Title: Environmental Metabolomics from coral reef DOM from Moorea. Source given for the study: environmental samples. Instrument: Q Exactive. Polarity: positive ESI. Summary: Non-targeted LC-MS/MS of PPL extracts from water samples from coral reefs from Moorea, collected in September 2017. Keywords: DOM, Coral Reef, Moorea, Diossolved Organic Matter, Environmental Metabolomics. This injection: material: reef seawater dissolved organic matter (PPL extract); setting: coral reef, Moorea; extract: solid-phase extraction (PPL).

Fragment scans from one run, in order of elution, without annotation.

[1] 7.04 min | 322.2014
(87.0442,0.03); (89.0598,0.04); (99.0442,0.03); (101.0961,0.02); (115.0754,0.03); (121.0648,0.13); (123.0807,0.02); (124.0757,0.09); (138.0913,0.04); (159.0652,0.08); (160.0687,0.07); (192.1383,0.02); (220.1333,0.06); (222.1485,0.02); (238.1441,0.03); (259.1336,0.02); (286.1805,0.05); (304.1584,0.02); (304.1904,0.26); (305.1379,0.05); (305.1745,0.03); (322.2013,1.00)

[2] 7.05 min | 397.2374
(107.0856,0.13); (119.0856,0.13); (121.1014,0.12); (123.0805,0.10); (131.0856,0.11); (133.1010,0.10); (145.1016,0.15); (151.0756,0.13); (157.1016,0.10); (159.0805,0.13); (161.0962,0.11); (165.0911,0.13); (171.1168,0.21); (177.0912,0.11); (199.1118,0.16); (217.1227,0.13); (301.1446,0.13); (319.1558,0.11); (347.1492,0.11); (362.1660,0.17); (380.1786,0.12); (397.2392,1.00)

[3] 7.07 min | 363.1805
(119.0855,0.23); (157.1013,0.28); (161.0962,0.20); (171.1169,0.22); (173.0960,0.20); (197.1325,0.23); (215.1423,0.19); (225.1288,0.20); (229.1229,0.22); (239.1430,0.24); (243.1378,0.20); (257.1544,0.26); (267.1380,0.20); (271.1684,0.28); (281.1542,0.26); (285.1488,0.38); (299.1644,0.51); (303.1594,0.25); (317.1749,0.40); (327.1594,0.41); (345.1707,0.66); (363.1808,1.00)

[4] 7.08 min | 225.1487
(81.0701,0.06); (85.0649,0.07); (93.0699,0.05); (95.0855,0.07); (99.0442,0.06); (105.0699,0.05); (107.0856,0.11); (109.1013,1.00); (113.0597,0.06); (119.0856,0.06); (121.1012,0.16); (127.1118,0.05); (131.0857,0.07); (145.1013,0.04); (147.1169,0.20); (149.0962,0.26); (161.1326,0.06); (165.1275,0.13); (171.1169,0.04); (189.1275,0.14); (207.1382,0.16); (225.1486,0.29)

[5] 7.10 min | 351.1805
(101.0598,0.46); (145.1013,0.21); (157.1015,0.25); (159.1166,0.24); (171.1171,0.24); (185.1319,0.21); (187.1114,0.23); (213.1272,0.20); (227.1416,0.21); (241.1591,0.20); (245.1536,0.24); (259.1694,0.20); (269.1539,0.21); (273.1487,0.30); (287.1640,0.40); (291.1227,0.21); (305.1745,0.25); (315.1587,0.38); (319.1540,0.26); (333.1694,0.57); (334.1712,0.21); (351.1792,1.00)

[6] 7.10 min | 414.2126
(133.1011,0.25); (241.1227,0.26); (245.1178,0.30); (259.1328,0.30); (273.1482,0.40); (277.1438,0.27); (287.1275,0.30); (301.1435,0.44); (305.1379,0.29); (315.1584,0.32); (319.1538,0.70); (329.1382,0.28); (333.1694,0.62); (337.1645,0.38); (347.1490,0.55); (351.1432,0.25); (351.1806,0.40); (361.1642,0.63); (365.1596,0.80); (379.1354,0.26); (379.1750,1.00); (397.1883,0.55)

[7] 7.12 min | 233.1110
(83.0858,0.03); (105.0104,0.02); (151.0326,0.66); (173.0962,0.02); (187.1118,0.02); (233.1110,1.00)

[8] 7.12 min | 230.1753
(88.1122,0.02); (107.0856,0.09); (125.0961,0.08); (135.0805,0.08); (153.0911,0.13); (170.1540,0.30); (177.1277,0.02); (180.1385,0.03); (195.1385,0.05); (198.1489,1.00)

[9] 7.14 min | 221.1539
(95.0855,0.07); (97.0648,0.14); (105.0699,0.09); (107.0856,0.14); (119.0855,0.15); (123.0805,0.09); (133.0647,0.12); (133.1013,0.13); (137.0962,0.07); (147.0805,0.10); (153.0910,0.28); (161.0596,0.11); (161.0962,0.22); (165.0910,0.37); (175.1118,0.10); (179.1071,0.07); (189.0542,0.14); (193.1588,0.38); (203.1063,0.08); (203.1432,0.16); (207.0653,0.21); (221.1535,1.00)

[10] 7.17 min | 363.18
(171.1170,0.16); (183.1170,0.14); (185.1326,0.14); (187.1119,0.13); (197.1326,0.16); (199.1125,0.13); (225.1282,0.16); (229.1225,0.14); (239.1427,0.16); (257.1544,0.16); (267.1386,0.13); (271.1346,0.16); (271.1684,0.19); (285.1484,0.19); (299.1642,0.34); (303.1590,0.17); (317.1754,0.28); (327.1588,0.27); (331.1556,0.14); (345.1317,0.13); (345.1703,0.45); (363.1840,1.00)

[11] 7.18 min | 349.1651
(107.0857,0.19); (119.0857,0.18); (157.1013,0.19); (159.1168,0.23); (171.1167,0.23); (183.1171,0.26); (225.1276,0.22); (229.1231,0.22); (239.1434,0.18); (243.1383,0.29); (257.1539,0.27); (271.1329,0.32); (285.1486,0.33); (285.1849,0.21); (289.1438,0.24); (303.1590,0.35); (313.1430,0.23); (313.1801,0.22); (317.1388,0.19); (331.1537,0.51); (331.1904,0.32); (349.1647,1.00)

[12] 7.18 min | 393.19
(83.0493,0.25); (107.0855,0.29); (109.0649,0.27); (119.0856,0.31); (135.0803,0.26); (145.1013,0.32); (157.1012,0.25); (187.1120,0.35); (205.0845,0.37); (213.1281,0.30); (241.1226,0.31); (255.1379,0.36); (269.1540,0.40); (297.1477,0.38); (311.1640,0.29); (315.1590,0.47); (329.1748,0.42); (357.1695,0.40); (361.1664,0.29); (375.1364,0.27); (375.1807,0.59); (393.1913,1.00)

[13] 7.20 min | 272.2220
(100.0758,0.77); (160.0970,1.00); (237.1486,0.02); (272.2214,0.60)

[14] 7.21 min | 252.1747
(149.0599,0.12); (179.0702,0.03); (220.1335,0.10); (222.1282,0.01); (234.1553,0.01); (252.1753,1.00)

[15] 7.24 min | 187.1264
(83.0856,0.21); (88.0215,1.00); (105.0480,0.04); (142.0684,0.05); (187.1261,0.45)

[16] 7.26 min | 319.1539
(107.0857,0.17); (121.1014,0.14); (133.1012,0.15); (145.1012,0.14); (157.1014,0.18); (171.1172,0.22); (185.0963,0.15); (185.1325,0.18); (187.1119,0.13); (199.1121,0.14); (213.1277,0.24); (217.1225,0.13); (227.1431,0.17); (231.1371,0.16); (241.1218,0.21); (245.1538,0.14); (255.1382,0.26); (259.1327,0.26); (273.1487,0.31); (301.1437,0.50); (301.1800,0.24); (319.1536,1.00)

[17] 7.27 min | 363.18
(87.0442,0.22); (107.0855,0.15); (133.1012,0.15); (145.1015,0.15); (157.1012,0.16); (159.1170,0.17); (171.1167,0.18); (211.1120,0.18); (215.1075,0.17); (239.1437,0.17); (243.1379,0.19); (257.1538,0.24); (267.1378,0.16); (271.1665,0.18); (281.1535,0.17); (285.1486,0.26); (299.1642,0.38); (317.1751,0.27); (327.1588,0.25); (345.1328,0.15); (345.1703,0.45); (363.1817,1.00)

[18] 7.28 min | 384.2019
(215.1434,0.19); (224.1289,0.29); (229.1227,0.20); (243.1380,0.30); (247.1330,0.25); (257.1535,0.22); (261.1479,0.24); (271.1332,0.30); (289.1436,0.47); (293.1383,0.20); (303.1588,0.47); (307.1543,0.37); (317.1384,0.40); (321.1696,0.54); (331.1538,0.47); (331.1908,0.28); (335.1488,0.59); (349.1255,0.20); (349.1647,1.00); (349.2020,0.33); (367.1366,0.20); (367.1750,0.75)

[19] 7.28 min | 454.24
(107.0857,0.48); (313.1430,0.41); (313.1803,0.41); (341.1755,0.59); (345.1702,0.47); (355.1906,0.45); (359.1485,0.60); (359.1870,0.38); (373.1610,0.68); (373.2068,0.57); (377.1589,0.56); (387.1395,0.40); (391.1724,0.51); (401.1566,0.40); (401.2018,0.82); (405.1482,0.55); (405.2023,0.39); (419.1596,1.00); (419.2075,0.92); (437.1717,0.81); (437.2224,0.42); (447.3452,0.39)

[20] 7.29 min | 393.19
(93.0701,0.32); (119.0856,0.37); (157.1011,0.44); (183.1171,0.32); (199.1118,0.38); (205.0844,0.70); (217.1217,0.32); (227.1069,0.39); (241.1227,0.37); (255.1387,0.54); (269.1176,0.39); (269.1532,0.59); (283.1671,0.34); (297.1481,0.49); (315.1588,0.49); (329.1749,0.60); (347.1860,0.43); (357.1698,0.54); (358.1750,0.35); (375.1807,0.72); (376.1814,0.42); (393.1915,1.00)

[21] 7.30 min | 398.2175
(257.1536,0.26); (275.1642,0.21); (285.1483,0.38); (289.1435,0.26); (299.1646,0.29); (303.1228,0.25); (303.1590,0.50); (313.1433,0.23); (317.1378,0.24); (317.1747,0.45); (321.1329,0.23); (321.1704,0.32); (331.1543,0.41); (335.1483,0.36); (335.1856,0.44); (345.1699,0.58); (349.1276,0.29); (349.1655,0.38); (363.1420,0.38); (363.1806,1.00); (381.1520,0.44); (381.1917,0.51)

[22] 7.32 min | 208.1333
(79.0545,0.02); (81.0702,0.02); (84.9598,0.79); (93.0701,0.02); (100.0757,0.08); (102.9703,0.19); (107.0857,0.02); (120.9809,0.10); (124.1122,0.02); (125.9862,0.13); (135.0441,0.69); (143.9969,0.37); (162.0076,0.04); (167.0130,0.02); (180.1747,0.03); (208.1332,1.00)

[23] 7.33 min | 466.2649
(83.0493,0.06); (85.0286,0.02); (95.0856,0.02); (101.0598,0.16); (111.0441,0.49); (129.0547,0.21); (147.0653,0.05); (169.0861,0.19); (187.0966,0.55); (227.1279,0.14); (245.1384,1.00); (373.1860,0.24); (431.2279,0.50)

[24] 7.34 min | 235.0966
(91.0542,0.10); (105.0699,0.05); (107.0856,0.05); (108.0206,0.15); (111.0441,0.40); (119.0856,0.27); (129.0699,0.06); (133.0649,0.13); (135.0805,0.15); (139.0390,1.00); (147.0443,0.06); (147.0805,0.45); (161.0599,0.09); (175.0392,0.30); (175.0754,0.40); (176.0833,0.06); (179.1067,0.06); (203.0703,0.34); (207.1016,0.18); (220.0732,0.08); (221.0811,0.24); (235.0965,0.49)

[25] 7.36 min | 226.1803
(79.0544,0.06); (81.0700,0.26); (83.0857,0.23); (93.0699,0.11); (95.0855,0.24); (97.0648,0.06); (97.1012,0.16); (100.0758,0.05); (107.0855,0.19); (110.0964,0.05); (111.0805,0.07); (114.0914,0.05); (121.1012,0.18); (124.1121,0.08); (138.1277,0.06); (163.1482,0.34); (173.1326,0.10); (180.1747,0.77); (181.1587,0.13); (198.1853,0.11); (208.1696,0.09); (226.1801,1.00)

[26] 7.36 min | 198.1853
(81.0701,0.33); (83.0858,0.54); (93.0701,0.24); (95.0854,0.28); (97.0645,0.17); (97.1012,0.43); (100.0758,0.20); (107.0859,0.41); (109.1012,0.07); (111.0805,0.10); (114.0916,0.12); (121.1015,0.22); (128.1073,0.06); (133.9682,0.08); (135.1174,0.12); (136.1205,0.09); (138.0910,0.10); (151.9781,0.07); (163.1482,0.59); (166.0499,0.06); (181.1582,0.42); (198.1856,1.00)

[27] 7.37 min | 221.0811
(95.0493,0.08); (99.0441,0.09); (105.0700,0.34); (108.0207,1.00); (111.0442,0.29); (119.0857,0.10); (121.0648,0.16); (133.0649,0.55); (133.1012,0.09); (139.0391,0.62); (143.0493,0.10); (147.0444,0.13); (151.0755,0.09); (161.0599,0.47); (161.0962,0.13); (162.0678,0.09); (165.0914,0.11); (189.0546,0.08); (193.0862,0.22); (206.0576,0.14); (207.0658,0.09); (221.0811,0.94)

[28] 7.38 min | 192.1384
(91.0542,0.03); (100.0757,0.15); (119.0492,0.72); (192.1383,1.00)

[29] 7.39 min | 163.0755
(79.0545,0.02); (91.0541,0.02); (93.0700,0.02); (105.0336,1.00); (105.0700,0.03); (107.0855,0.04); (117.0701,0.03); (121.0649,0.04); (121.1016,0.02); (135.0440,0.02); (135.0806,0.04); (140.0298,0.02); (145.0650,0.04); (145.1010,0.03); (163.0754,0.40)

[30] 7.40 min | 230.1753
(79.0544,0.03); (81.0700,0.04); (83.0856,0.02); (93.0699,0.06); (95.0855,0.04); (97.0648,0.06); (107.0855,0.07); (109.1012,0.02); (111.0804,0.02); (111.1168,0.03); (121.1012,0.03); (135.1168,0.33); (145.1012,0.03); (152.1434,0.18); (153.1274,0.21); (163.1118,0.07); (170.1539,0.06); (180.1382,0.05); (181.1223,0.02); (198.1488,1.00)

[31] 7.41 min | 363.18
(81.0700,0.18); (95.0854,0.18); (133.1015,0.17); (145.1012,0.19); (157.1012,0.18); (171.1171,0.20); (183.1165,0.17); (197.1324,0.22); (225.1277,0.19); (239.1432,0.25); (257.1539,0.27); (267.1381,0.22); (271.1696,0.27); (281.1536,0.21); (285.1487,0.35); (299.1646,0.46); (303.1594,0.21); (313.1439,0.20); (317.1748,0.34); (327.1591,0.40); (345.1703,0.61); (363.1802,1.00)

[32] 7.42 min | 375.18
(95.0491,0.05); (95.0856,0.05); (119.0858,0.06); (145.1012,0.07); (157.1016,0.05); (159.0809,0.05); (161.0965,0.06); (173.0962,0.05); (183.1166,0.06); (209.1329,0.05); (255.1384,0.05); (269.1535,0.07); (283.1365,0.06); (283.1696,0.05); (297.1483,0.08); (311.1638,0.08); (315.1585,0.06); (329.1748,0.09); (339.1592,0.06); (357.1694,0.14); (357.2076,0.07); (375.1784,1.00)

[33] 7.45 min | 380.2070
(83.0494,0.17); (159.0805,0.29); (183.1167,0.14); (201.1274,0.15); (215.1432,0.21); (243.1380,0.59); (257.1539,0.24); (271.1340,0.24); (271.1681,0.23); (281.1541,0.17); (285.1489,0.25); (289.1439,0.14); (299.1642,0.51); (303.1595,0.20); (317.1379,0.19); (317.1747,0.52); (327.1589,0.43); (331.1540,0.23); (345.1321,0.25); (345.1702,0.99); (363.1427,0.35); (363.1808,1.00)

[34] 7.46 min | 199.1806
(83.0855,0.11); (100.0755,1.00); (117.1021,0.08); (199.1802,0.99)

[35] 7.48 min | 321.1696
(145.1013,0.13); (157.1015,0.19); (159.1168,0.15); (161.0966,0.13); (171.1167,0.15); (173.0960,0.14); (175.1112,0.14); (187.1115,0.13); (201.1273,0.17); (215.1436,0.19); (229.1225,0.13); (229.1586,0.14); (243.1016,0.13); (243.1379,0.23); (257.1172,0.18); (257.1538,0.31); (261.1478,0.17); (275.1640,0.33); (285.1484,0.19); (289.1432,0.24); (303.1590,0.45); (321.1685,1.00)

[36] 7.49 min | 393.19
(93.0700,0.33); (95.0855,0.37); (107.0859,0.38); (109.0648,0.36); (119.0857,0.42); (131.0857,0.35); (157.1019,0.35); (159.0806,0.33); (171.1170,0.32); (213.1281,0.31); (227.1431,0.31); (241.1225,0.32); (255.1382,0.40); (297.1490,0.41); (315.1597,0.57); (329.1757,0.32); (333.1696,0.32); (357.1702,0.56); (361.1629,0.37); (375.1807,0.67); (376.1825,0.38); (393.1906,1.00)

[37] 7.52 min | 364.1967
(83.0492,0.03); (101.0597,0.08); (111.0441,0.28); (115.0753,0.04); (129.0546,0.14); (143.0703,0.06); (147.0652,0.03); (161.0809,0.04); (169.0860,0.03); (187.0965,1.00); (201.1121,0.55)

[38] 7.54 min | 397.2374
(81.0701,0.05); (105.0700,0.05); (119.0857,0.07); (121.1013,0.04); (131.0857,0.05); (133.1014,0.06); (143.0857,0.05); (145.1015,0.07); (147.0805,0.05); (151.0756,0.12); (159.0807,0.08); (161.0964,0.05); (165.0913,0.07); (171.1171,0.16); (177.0911,0.05); (189.1277,0.05); (199.1119,0.10); (217.1227,0.06); (221.1542,0.04); (242.1303,0.05); (379.2267,0.05); (397.2382,1.00)

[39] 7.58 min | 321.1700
(95.0493,0.23); (107.0856,0.22); (119.0858,0.20); (121.1012,0.21); (157.1015,0.22); (159.1169,0.20); (171.1172,0.21); (173.0960,0.21); (173.1328,0.21); (187.1119,0.22); (201.1278,0.23); (215.1078,0.23); (229.1229,0.25); (243.1377,0.31); (257.1169,0.22); (257.1536,0.33); (261.1489,0.26); (275.1642,0.27); (285.1486,0.26); (289.1431,0.21); (303.1585,0.59); (321.1692,1.00)

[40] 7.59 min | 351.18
(107.0858,0.38); (119.0861,0.38); (145.1013,0.53); (147.0804,0.37); (157.1015,0.39); (169.1014,0.39); (171.1171,0.36); (185.1328,0.38); (187.1118,0.35); (213.1276,0.40); (217.1228,0.36); (227.1438,0.35); (231.1381,0.43); (245.1540,0.44); (255.1380,0.52); (259.1331,0.37); (273.1484,0.59); (287.1645,0.62); (305.1752,0.42); (315.1585,0.55); (333.1696,1.00); (351.1801,0.88)

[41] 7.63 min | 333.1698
(83.0495,0.16); (83.0857,0.20); (111.0441,0.21); (119.0853,0.16); (129.0548,0.19); (147.0654,0.17); (157.1014,0.19); (159.1170,0.17); (171.1171,0.20); (173.0966,0.15); (199.1122,0.15); (209.1329,0.15); (213.1277,0.25); (227.1432,0.23); (241.1226,0.15); (255.1380,0.22); (269.1539,0.30); (273.1488,0.21); (287.1643,0.42); (297.1482,0.15); (315.1588,0.51); (333.1690,1.00)

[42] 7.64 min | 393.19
(95.0492,0.25); (105.0702,0.30); (109.0647,0.27); (161.0966,0.26); (171.1170,0.30); (173.0965,0.32); (187.1120,0.26); (213.1272,0.33); (255.1377,0.40); (269.1533,0.32); (287.1642,0.30); (297.1479,0.38); (299.1271,0.26); (315.1587,0.46); (329.1748,0.28); (333.1695,0.27); (347.1855,0.31); (357.1691,0.36); (361.1629,0.25); (375.1777,0.56); (376.1839,0.36); (393.1904,1.00)

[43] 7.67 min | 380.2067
(203.1074,0.11); (211.1488,0.11); (229.1227,0.14); (239.1430,0.13); (243.1380,0.11); (257.1536,0.22); (267.1379,0.18); (271.1692,0.24); (281.1537,0.14); (285.1488,0.28); (299.1638,0.47); (301.1796,0.10); (303.1595,0.18); (313.1432,0.18); (317.1384,0.11); (317.1743,0.66); (327.1595,0.35); (331.1538,0.21); (345.1330,0.12); (345.1702,0.84); (363.1423,0.22); (363.1807,1.00)

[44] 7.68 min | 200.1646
(75.1001,0.23); (81.0701,1.00); (83.0857,0.09); (85.0650,0.48); (91.0544,0.11); (95.0856,0.93); (97.0648,0.09); (99.0805,0.08); (100.0757,0.11); (101.0790,0.10); (105.0699,0.14); (107.0854,0.06); (119.0856,0.16); (121.1014,0.15); (123.1169,0.17); (128.9508,0.11); (137.1328,0.09); (146.9611,0.08); (147.1170,0.61); (165.1276,0.42); (183.1384,0.20); (200.1646,0.09)

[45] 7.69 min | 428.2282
(93.0699,0.33); (109.1012,0.48); (177.0914,0.33); (205.1231,0.33); (255.1370,0.37); (287.1274,0.36); (287.1635,0.47); (301.1423,0.47); (315.1584,0.69); (319.1544,0.38); (333.1701,0.59); (343.1538,0.43); (347.1855,0.48); (351.1811,0.40); (361.1648,0.78); (365.1996,0.42); (375.1804,0.51); (379.1335,0.39); (379.1777,0.88); (393.1521,0.49); (393.1962,1.00); (411.2002,0.42)

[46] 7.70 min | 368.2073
(95.0856,0.08); (119.0857,0.09); (134.0727,0.12); (206.1543,1.00); (245.1537,0.11); (255.1384,0.09); (259.1327,0.10); (259.1691,0.10); (273.1487,0.18); (277.1432,0.08); (287.1644,0.24); (291.1591,0.14); (301.1436,0.12); (305.1380,0.09); (305.1746,0.25); (315.1588,0.17); (319.1544,0.19); (333.1320,0.09); (333.1696,0.43); (333.2064,0.08); (351.1433,0.13); (351.1807,0.41)

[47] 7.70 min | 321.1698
(91.0544,0.30); (107.0856,0.24); (119.0855,0.29); (145.1012,0.27); (159.1170,0.29); (173.0965,0.31); (173.1325,0.27); (187.1121,0.25); (197.1328,0.24); (201.1275,0.26); (215.1076,0.23); (215.1439,0.26); (229.1229,0.25); (243.1380,0.39); (257.1535,0.43); (261.1485,0.38); (275.1642,0.42); (285.1488,0.26); (289.1432,0.24); (303.1585,0.72); (303.1948,0.24); (321.1696,1.00)

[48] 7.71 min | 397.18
(81.0703,0.49); (93.0703,0.50); (95.0861,0.42); (107.0856,0.54); (119.0857,0.56); (121.0654,0.43); (123.0813,0.45); (133.1019,0.47); (135.0810,0.62); (157.1017,0.53); (159.1169,0.53); (171.1169,0.52); (173.0972,0.51); (213.1290,0.43); (241.1232,0.54); (255.1399,0.48); (301.1451,0.58); (321.1664,1.00); (337.1637,0.87); (361.1669,0.51); (362.1673,0.64); (380.1821,0.46)

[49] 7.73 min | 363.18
(81.0702,0.18); (107.0858,0.23); (119.0859,0.18); (157.1010,0.19); (159.1172,0.19); (173.0961,0.19); (197.1331,0.20); (215.1073,0.23); (225.1281,0.23); (239.1419,0.17); (243.1388,0.18); (257.1538,0.26); (267.1374,0.18); (271.1684,0.21); (285.1483,0.27); (299.1643,0.42); (303.1597,0.22); (317.1753,0.28); (327.1595,0.28); (331.1549,0.16); (345.1700,0.69); (363.1800,1.00)

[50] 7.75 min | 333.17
(107.0856,0.17); (119.0856,0.15); (133.1014,0.14); (145.1016,0.15); (157.1016,0.18); (171.1169,0.20); (185.0963,0.14); (185.1326,0.14); (195.1172,0.15); (199.1114,0.14); (227.1437,0.19); (241.1227,0.15); (255.1382,0.23); (259.1332,0.14); (269.1543,0.26); (273.1490,0.21); (287.1645,0.27); (297.1481,0.15); (301.1438,0.16); (315.1593,0.41); (315.1957,0.20); (333.1693,1.00)

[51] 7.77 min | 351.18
(107.0858,0.49); (109.0649,0.42); (121.1013,0.43); (133.1016,0.45); (145.1013,0.53); (157.1015,0.46); (159.1169,0.49); (165.0912,0.45); (171.1173,0.48); (185.1322,0.53); (187.1122,0.41); (199.1121,0.41); (213.1277,0.54); (231.1385,0.46); (255.1378,0.55); (259.1700,0.43); (273.1484,0.70); (287.1641,0.73); (305.1746,0.40); (315.1581,0.60); (333.1693,1.00); (351.1784,0.75)

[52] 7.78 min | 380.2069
(95.0855,0.18); (162.0766,0.27); (189.1273,0.20); (211.1483,0.13); (243.1384,0.15); (257.1530,0.18); (271.1695,0.29); (281.1534,0.19); (285.1490,0.28); (299.1641,0.47); (303.1591,0.26); (313.1433,0.14); (317.1387,0.13); (317.1750,0.61); (327.1589,0.39); (331.1540,0.22); (345.1323,0.16); (345.1702,0.92); (345.2068,0.15); (363.1422,0.22); (363.1807,1.00); (380.2095,0.42)

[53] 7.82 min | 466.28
(84.0428,0.08); (84.0485,0.02); (102.0532,0.13); (109.0631,0.02); (119.0836,0.04); (124.0738,0.08); (125.0578,0.03); (133.0992,0.03); (142.0842,0.08); (145.0992,0.02); (157.0995,0.02); (171.1150,0.02); (216.1393,0.03); (222.1494,0.05); (234.1495,0.10); (371.1862,0.03); (385.2006,0.03); (417.1911,0.02); (431.2062,0.05); (448.2701,1.00); (449.2219,0.03); (466.2812,0.69)

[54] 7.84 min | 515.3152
(81.0701,0.02); (107.0856,0.02); (119.0860,0.02); (126.0221,0.25); (131.0858,0.02); (147.1171,0.02); (157.1013,0.03); (159.1169,0.04); (161.1328,0.02); (175.1123,0.02); (185.1323,0.03); (199.1487,0.02); (208.0642,0.09); (213.1641,0.06); (227.1801,0.05); (241.1952,0.05); (319.2422,0.08); (337.2527,0.26); (355.2633,0.04); (462.2679,1.00); (480.2788,0.21)

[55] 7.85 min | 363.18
(95.0858,0.21); (107.0858,0.23); (133.1014,0.27); (171.1169,0.23); (185.1324,0.21); (215.1068,0.21); (225.1274,0.23); (239.1436,0.29); (243.1375,0.23); (257.1547,0.27); (271.1691,0.23); (281.1536,0.21); (285.1490,0.30); (299.1644,0.45); (303.1582,0.24); (313.1437,0.23); (317.1748,0.29); (327.1588,0.26); (331.1552,0.21); (345.1699,0.65); (346.1719,0.21); (363.1802,1.00)

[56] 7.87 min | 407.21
(83.0494,0.30); (107.0858,0.32); (109.0649,0.30); (119.0855,0.37); (121.1015,0.34); (131.0860,0.31); (173.0964,0.40); (177.0916,0.33); (215.1073,0.32); (219.0999,0.42); (269.1536,0.30); (283.1702,0.35); (311.1641,0.46); (329.1756,0.36); (343.1922,0.32); (357.1694,0.32); (371.1862,0.44); (375.1422,0.33); (375.1812,0.31); (389.1577,0.33); (389.1996,0.69); (407.2076,1.00)

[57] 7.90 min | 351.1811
(119.0855,0.47); (121.1012,0.50); (145.1012,0.46); (157.1016,0.48); (159.1172,0.47); (171.1169,0.51); (173.0962,0.45); (175.1122,0.45); (227.1429,0.50); (235.1315,0.61); (245.1538,0.46); (255.1381,0.46); (273.1487,0.72); (287.1645,0.64); (291.1596,0.52); (301.1436,0.49); (305.1747,0.56); (315.1587,0.62); (319.1541,0.55); (333.1697,1.00); (334.1714,0.47); (351.1790,0.94)

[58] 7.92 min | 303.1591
(93.0701,0.11); (95.0858,0.14); (107.0857,0.11); (119.0858,0.32); (121.1014,0.12); (133.1013,0.12); (145.1011,0.11); (157.1015,0.15); (171.1170,0.12); (173.0962,0.14); (187.1125,0.11); (197.1333,0.15); (201.1276,0.13); (215.1434,0.11); (225.1292,0.13); (229.1227,0.12); (239.1431,0.13); (243.1374,0.22); (257.1536,0.26); (285.1488,0.32); (285.1852,0.15); (303.1591,1.00)

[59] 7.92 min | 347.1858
(93.0699,0.15); (119.0857,0.15); (135.0809,0.16); (145.1013,0.17); (157.1013,0.18); (159.1173,0.15); (171.1169,0.16); (185.0962,0.15); (199.1126,0.17); (227.1425,0.15); (241.1232,0.14); (241.1592,0.16); (255.1371,0.16); (269.1525,0.19); (283.1695,0.25); (287.1646,0.22); (301.1433,0.15); (301.1799,0.26); (311.1642,0.16); (329.1381,0.19); (329.1752,0.54); (347.1844,1.00)

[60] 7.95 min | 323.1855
(95.0858,0.45); (107.0858,0.54); (119.0857,0.46); (133.1013,0.52); (145.1013,0.73); (157.1015,0.73); (159.1171,0.83); (171.1169,0.50); (185.1329,0.82); (189.0913,0.45); (199.1481,0.71); (227.1434,0.98); (231.1022,0.74); (245.1174,0.49); (245.1537,0.92); (255.1381,0.77); (259.1693,0.68); (273.1489,1.00); (287.1645,0.87); (291.1593,0.55); (305.1748,0.73); (323.1853,0.67)
